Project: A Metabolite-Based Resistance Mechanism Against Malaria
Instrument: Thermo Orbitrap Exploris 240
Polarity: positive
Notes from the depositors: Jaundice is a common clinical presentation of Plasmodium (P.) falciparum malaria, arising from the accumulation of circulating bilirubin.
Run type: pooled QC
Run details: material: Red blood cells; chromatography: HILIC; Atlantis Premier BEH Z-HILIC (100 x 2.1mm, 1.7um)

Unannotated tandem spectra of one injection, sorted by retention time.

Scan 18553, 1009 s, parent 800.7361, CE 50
417.351,0.98
546.265,1.00
654.368,0.94
655.371,0.89
693.400,0.85
767.447,0.88

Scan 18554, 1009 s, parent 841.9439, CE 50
400.165,0.31
467.187,0.39
637.337,0.31
654.358,1.00
655.362,0.42
749.446,0.33
767.440,0.81
768.451,0.43
772.421,0.38
820.485,0.34

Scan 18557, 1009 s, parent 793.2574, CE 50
110.071,1.00
182.852,0.70
483.515,0.86
494.829,0.71

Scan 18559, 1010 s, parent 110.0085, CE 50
42.021,0.86
43.585,0.89
64.185,0.83
68.934,0.83
96.413,1.00
101.665,0.95

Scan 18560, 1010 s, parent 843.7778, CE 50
654.357,0.99
656.373,0.41
767.449,1.00

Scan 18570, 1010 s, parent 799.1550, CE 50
553.313,0.89
591.170,0.54
654.360,0.99
767.452,1.00

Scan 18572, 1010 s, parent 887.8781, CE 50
110.071,1.00
120.081,0.40
129.102,0.29

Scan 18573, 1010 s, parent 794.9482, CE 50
110.071,1.00
119.243,0.59
188.645,0.65
203.530,0.63
228.433,0.87
272.728,0.63

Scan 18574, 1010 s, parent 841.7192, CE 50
467.189,0.33
524.251,0.37
553.314,0.49
654.356,1.00
655.364,0.49
749.440,0.43
767.441,0.91
768.447,0.41
772.423,0.30
820.485,0.32

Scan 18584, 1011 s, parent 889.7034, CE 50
467.193,0.79
667.742,0.60
703.365,0.67
767.445,1.00

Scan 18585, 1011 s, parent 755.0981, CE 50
84.081,1.00
88.692,0.62
94.300,0.71
104.239,0.62
117.455,0.70
120.773,0.64
228.432,0.74
233.363,0.69
281.009,0.58
286.983,0.60

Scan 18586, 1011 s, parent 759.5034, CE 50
476.760,0.68
654.366,1.00

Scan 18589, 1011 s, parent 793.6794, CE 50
98.629,0.52
110.071,1.00
133.335,0.44
189.360,0.52
324.736,0.55

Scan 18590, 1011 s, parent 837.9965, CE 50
110.071,1.00
120.081,0.32
253.860,0.29
391.357,0.30
577.053,0.31

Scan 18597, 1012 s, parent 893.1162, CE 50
654.364,0.60
730.838,0.41
767.447,1.00
853.633,0.46

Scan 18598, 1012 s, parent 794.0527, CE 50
84.081,1.00
88.599,0.57
110.071,0.89
228.426,0.75

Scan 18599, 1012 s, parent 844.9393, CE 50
437.804,0.69
767.454,1.00

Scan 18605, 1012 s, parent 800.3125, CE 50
692.377,1.00
767.422,0.77
768.444,0.88

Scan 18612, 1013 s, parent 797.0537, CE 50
467.189,0.40
538.225,0.28
553.310,0.39
637.321,0.26
654.355,0.96
655.361,0.39
693.385,0.22
767.442,1.00
768.441,0.35
772.424,0.37

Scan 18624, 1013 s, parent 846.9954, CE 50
553.311,0.97
767.447,1.00

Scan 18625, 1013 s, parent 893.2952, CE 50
514.752,0.38
522.545,0.41
553.306,0.58
637.336,0.43
654.364,0.63
767.444,1.00
768.149,0.51
768.439,0.40
866.505,0.60
889.244,0.43

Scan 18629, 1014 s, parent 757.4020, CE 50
553.309,0.55
554.295,0.33
558.272,0.29
636.853,0.30
654.357,1.00
655.356,0.29
693.387,0.45
709.377,0.41
728.909,0.30
750.448,0.33

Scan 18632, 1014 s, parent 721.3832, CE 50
471.174,1.00

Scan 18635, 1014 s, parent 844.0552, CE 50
553.312,0.66
581.176,0.61
637.320,0.57
654.354,0.71
750.431,0.59
767.452,1.00
772.928,0.74
793.955,0.56
829.843,0.58
841.161,0.64

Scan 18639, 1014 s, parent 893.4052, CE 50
445.213,0.59
528.243,0.38
553.315,0.59
654.359,0.79
655.363,0.60
656.355,0.38
767.437,1.00
768.444,0.62
785.760,0.41
870.451,0.40

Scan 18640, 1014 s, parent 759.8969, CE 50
1176.761,1.00
1436.225,0.93
2868.686,1.00

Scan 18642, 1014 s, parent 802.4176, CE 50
540.884,0.93
572.096,1.00

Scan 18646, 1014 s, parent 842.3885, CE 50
407.211,0.28
451.256,0.27
513.472,0.30
581.092,0.32
654.362,0.72
728.896,0.34
767.448,1.00
823.382,0.33
834.833,0.42

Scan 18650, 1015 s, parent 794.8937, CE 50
90.180,0.69
130.405,0.80
223.904,0.67
228.429,1.00
599.872,0.72

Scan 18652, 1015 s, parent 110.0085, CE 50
48.333,1.00
58.635,0.92
63.302,0.96

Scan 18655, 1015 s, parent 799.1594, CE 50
456.228,0.47
467.188,0.42
553.304,0.51
654.361,0.59
767.439,1.00

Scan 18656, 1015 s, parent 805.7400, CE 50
421.913,0.76
655.365,0.78
767.440,1.00

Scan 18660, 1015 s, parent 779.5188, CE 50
567.200,1.00

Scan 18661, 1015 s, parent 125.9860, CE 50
49.897,0.35
90.956,0.42
108.044,1.00

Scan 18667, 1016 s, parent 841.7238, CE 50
400.163,0.32
467.189,0.48
538.227,0.37
553.307,0.61
637.332,0.41
654.358,0.99
655.359,0.61
749.447,0.49
767.439,1.00
768.442,0.53

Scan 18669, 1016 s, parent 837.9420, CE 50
110.072,1.00
112.231,0.43
120.081,0.59
228.438,0.62
281.390,0.44
374.604,0.50

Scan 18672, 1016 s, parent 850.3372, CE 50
767.447,0.69
840.236,1.00

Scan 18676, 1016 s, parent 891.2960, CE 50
400.163,0.28
524.245,0.27
553.311,0.44
654.357,1.00
655.364,0.38
750.429,0.29
767.441,0.89
768.448,0.46
820.481,0.38
866.512,0.36

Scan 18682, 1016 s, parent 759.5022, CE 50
714.836,1.00

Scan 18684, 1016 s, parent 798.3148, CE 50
467.181,0.92
609.452,1.00
654.361,0.75

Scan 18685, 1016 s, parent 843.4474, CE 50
409.213,0.39
499.952,0.40
578.320,0.55
654.358,0.58
655.366,0.47
749.428,0.60
767.438,1.00

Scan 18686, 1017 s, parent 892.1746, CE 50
411.225,0.63
445.213,0.56
553.308,0.64
608.343,0.62
654.356,1.00
767.451,0.95

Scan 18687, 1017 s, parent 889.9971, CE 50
553.309,0.44
637.331,0.35
654.361,0.80
693.385,0.40
726.381,0.31
767.437,1.00
772.928,0.35
813.417,0.35
820.490,0.32
866.509,0.40

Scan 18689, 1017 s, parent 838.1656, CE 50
110.071,1.00
147.131,0.25
150.989,0.28
244.747,0.27
549.546,0.26

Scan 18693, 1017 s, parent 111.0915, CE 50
70.065,0.19
111.092,1.00

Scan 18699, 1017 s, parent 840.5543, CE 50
484.285,0.45
553.313,0.70
554.286,0.44
654.359,1.00
749.443,0.77
751.417,0.47
767.442,0.88
772.428,0.50
807.435,0.51
820.476,0.46

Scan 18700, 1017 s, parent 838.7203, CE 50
110.071,1.00
120.081,0.39
129.102,0.18
533.883,0.14

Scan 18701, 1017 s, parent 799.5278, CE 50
651.358,0.59
654.358,1.00
748.509,0.53
759.664,0.58
767.449,0.77
772.428,0.64

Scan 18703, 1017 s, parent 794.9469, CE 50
132.238,0.57
190.374,0.55
228.421,1.00
304.602,0.69
683.472,0.63

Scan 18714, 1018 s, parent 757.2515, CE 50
467.189,0.41
519.294,0.27
538.227,0.35
539.242,0.28
553.308,0.49
576.323,0.37
621.350,0.51
637.360,0.30
654.363,1.00
692.373,0.35

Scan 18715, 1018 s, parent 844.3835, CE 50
654.361,1.00
655.368,0.75

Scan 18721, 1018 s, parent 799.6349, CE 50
458.245,0.66
518.018,0.49
553.314,0.62
579.952,0.56
654.363,1.00
767.442,0.56

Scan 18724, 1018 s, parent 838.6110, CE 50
110.071,1.00
120.081,0.28
129.102,0.29
449.514,0.17

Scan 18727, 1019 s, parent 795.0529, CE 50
84.081,0.68
93.966,0.65
110.072,1.00
190.125,0.64
235.995,0.81
323.050,0.73

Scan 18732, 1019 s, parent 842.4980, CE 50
466.276,0.44
467.189,0.58
520.471,0.39
524.248,0.52
553.313,0.76
654.358,0.69
655.355,0.43
656.874,0.49
750.425,0.43
767.449,1.00

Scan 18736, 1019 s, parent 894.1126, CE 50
480.101,0.62
633.051,0.79
654.368,1.00
656.383,0.64
767.431,0.96

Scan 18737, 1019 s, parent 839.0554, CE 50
93.045,0.18
110.071,1.00
120.081,0.55
129.103,0.39

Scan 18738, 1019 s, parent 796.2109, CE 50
602.005,1.00

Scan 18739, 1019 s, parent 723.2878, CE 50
549.452,1.00
721.100,0.96

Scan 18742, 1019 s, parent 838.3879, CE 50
521.010,0.99
537.398,0.85
838.394,1.00

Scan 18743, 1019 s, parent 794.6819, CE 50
85.320,0.65
110.071,1.00
127.729,0.67
143.997,0.59
197.124,0.63

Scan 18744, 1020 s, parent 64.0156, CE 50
44.239,1.00
45.993,0.96

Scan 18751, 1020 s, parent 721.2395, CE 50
1054.595,0.98
1448.054,0.92
1652.103,1.00

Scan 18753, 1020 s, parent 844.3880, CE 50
497.208,0.90
654.357,1.00
767.436,0.89

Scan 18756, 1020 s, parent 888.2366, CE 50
110.071,1.00
120.081,0.40
129.103,0.39
425.318,0.19

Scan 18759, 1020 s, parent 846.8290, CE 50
413.779,0.58
654.359,1.00
712.708,0.81
767.443,0.95
770.883,0.63
843.233,0.82

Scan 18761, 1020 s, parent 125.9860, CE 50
43.995,0.60
44.123,0.58
53.627,0.56
84.506,0.59
108.045,1.00

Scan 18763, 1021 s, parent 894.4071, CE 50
654.355,1.00
807.424,0.65
844.453,0.81

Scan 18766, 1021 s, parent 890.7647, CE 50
553.312,0.55
654.358,0.94
655.365,0.38
749.442,0.36
767.441,1.00
768.445,0.44
772.429,0.36
813.428,0.34
820.484,0.35
866.504,0.46

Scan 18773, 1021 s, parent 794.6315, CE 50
84.081,0.53
110.071,1.00
129.103,0.55
790.309,0.54

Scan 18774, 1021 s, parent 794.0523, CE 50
88.939,0.85
110.072,0.82
120.600,0.76
136.474,0.67
148.299,0.65
174.712,0.68
228.427,1.00
263.698,0.82
511.780,0.80

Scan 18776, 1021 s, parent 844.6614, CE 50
428.126,0.43
492.460,0.41
654.359,1.00
739.755,0.49
767.442,0.58
792.439,0.47

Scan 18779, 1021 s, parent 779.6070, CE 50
477.409,1.00

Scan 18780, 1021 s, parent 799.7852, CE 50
530.273,0.53
654.355,0.78
693.382,1.00
767.451,0.74
797.275,0.54

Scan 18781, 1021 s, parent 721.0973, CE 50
448.083,0.97
531.065,1.00
602.302,0.96

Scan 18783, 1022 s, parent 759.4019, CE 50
427.370,1.00

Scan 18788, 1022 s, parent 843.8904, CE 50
467.187,0.36
654.358,0.83
656.365,0.46
767.443,1.00
822.898,0.34

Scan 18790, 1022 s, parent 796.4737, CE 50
400.165,0.32
412.221,0.38
476.259,0.30
512.893,0.30
522.107,0.29
553.310,0.59
646.328,0.33
654.364,0.92
740.393,0.46
767.440,1.00

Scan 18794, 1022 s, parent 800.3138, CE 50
645.393,0.71
654.365,1.00

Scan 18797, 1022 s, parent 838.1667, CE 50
108.136,0.36
110.072,1.00
120.080,0.44
128.148,0.36
132.111,0.44
367.042,0.37

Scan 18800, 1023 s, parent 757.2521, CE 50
467.189,0.46
553.313,0.88
637.337,0.58
654.358,1.00
655.362,0.45
656.372,0.44
693.900,0.54
749.436,0.52
753.099,0.39
754.359,0.54

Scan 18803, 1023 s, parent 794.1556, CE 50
693.358,1.00

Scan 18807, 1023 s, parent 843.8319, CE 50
445.209,0.39
484.282,0.41
536.287,0.39
591.325,0.40
654.360,1.00
706.409,0.39
767.446,0.83
768.446,0.58
769.440,0.38
820.486,0.50

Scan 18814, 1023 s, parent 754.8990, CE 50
84.053,1.00
102.459,0.83
139.341,0.73
180.036,0.68
195.545,0.68
219.456,0.65
362.503,0.66
566.327,0.71

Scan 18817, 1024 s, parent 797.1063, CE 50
467.191,0.35
538.222,0.32
553.308,0.54
637.331,0.31
654.358,0.92
655.360,0.30
749.446,0.31
767.437,1.00
768.448,0.52
772.423,0.36

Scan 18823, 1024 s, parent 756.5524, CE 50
747.556,1.00

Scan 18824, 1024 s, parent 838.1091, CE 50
110.071,1.00
112.124,0.33
172.877,0.38
422.229,0.39

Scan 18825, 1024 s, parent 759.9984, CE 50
461.446,0.76
584.978,0.91
654.353,1.00

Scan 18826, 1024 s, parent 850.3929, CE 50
766.168,1.00
818.462,0.93

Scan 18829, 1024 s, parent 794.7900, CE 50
110.072,1.00
355.281,0.54
449.187,0.67
595.281,0.55

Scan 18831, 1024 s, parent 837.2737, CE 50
91.511,0.17
97.349,0.17
110.071,1.00
129.102,0.21
228.419,0.23
276.888,0.15
299.659,0.21

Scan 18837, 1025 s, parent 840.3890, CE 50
422.380,0.53
553.305,0.51
601.890,0.52
608.614,0.55
654.362,1.00
655.369,0.75
722.169,0.62
767.450,0.84
768.436,0.64
827.932,0.54

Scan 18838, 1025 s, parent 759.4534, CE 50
756.603,1.00

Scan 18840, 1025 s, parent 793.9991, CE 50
86.096,0.57
110.072,1.00
115.931,0.65
145.916,0.59
324.879,0.66
655.333,0.63

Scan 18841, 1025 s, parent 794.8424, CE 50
84.081,0.78
100.858,0.60
110.071,1.00
128.086,0.56
471.105,0.63
699.060,0.63
700.108,0.63
718.201,0.69
720.889,0.73

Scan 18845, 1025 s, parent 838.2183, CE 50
110.071,1.00
120.081,0.70
145.118,0.55
314.217,0.48
375.383,0.51
435.283,0.61

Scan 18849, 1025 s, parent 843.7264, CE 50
467.190,0.56
566.280,0.54
654.358,0.77
749.443,0.55
767.444,1.00
768.441,0.58

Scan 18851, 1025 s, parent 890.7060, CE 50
467.191,0.32
524.249,0.35
553.310,0.48
637.335,0.33
654.356,1.00
655.365,0.34
767.443,0.94
768.442,0.44
772.423,0.48
866.507,0.47

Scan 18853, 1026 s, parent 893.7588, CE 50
556.759,0.32
654.357,0.99
767.446,1.00

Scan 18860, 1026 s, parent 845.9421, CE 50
522.453,1.00
